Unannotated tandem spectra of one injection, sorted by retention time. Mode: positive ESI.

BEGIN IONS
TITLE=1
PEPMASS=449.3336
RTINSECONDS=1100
59.0647 26
88.1113 9
285.0275 9
327.0083 8
327.0389 8
328.9619 14
329.0086 14
344.9559 10
345.0175 12
362.2283 12
366.1669 10
388.9356 10
389.0191 10
389.0464 10
389.1736 14
405.0228 8
405.0571 11
449.3395 100
END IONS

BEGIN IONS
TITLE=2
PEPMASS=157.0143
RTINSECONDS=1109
54.9883 17
56.9667 7
73.0450 13
74.0689 6
96.9937 5
97.0671 6
97.0768 5
98.9754 100
99.0119 9
99.0954 6
101.1016 5
114.9468 5
115.0485 22
115.0859 31
129.0589 7
138.9502 6
139.0760 9
139.1069 9
END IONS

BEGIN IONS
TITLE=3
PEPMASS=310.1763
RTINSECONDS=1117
84.0822 14
88.1109 7
88.1172 13
100.1155 8
101.0605 15
125.0333 6
191.0982 9
209.0909 8
209.1240 7
209.1673 10
225.1530 10
237.1184 15
251.1374 7
265.1817 25
268.1335 20
268.1708 12
292.1919 13
293.1782 100
END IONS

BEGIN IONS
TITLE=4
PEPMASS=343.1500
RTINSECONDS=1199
59.0631 11
88.1141 55
100.1113 12
127.0861 16
163.0741 46
172.9393 9
178.8961 13
194.9266 16
214.1517 11
220.9643 7
222.8826 13
241.9892 25
256.1650 100
260.9575 14
280.9262 18
282.9746 49
284.1519 14
326.1667 14
END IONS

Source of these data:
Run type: pooled QC
Project: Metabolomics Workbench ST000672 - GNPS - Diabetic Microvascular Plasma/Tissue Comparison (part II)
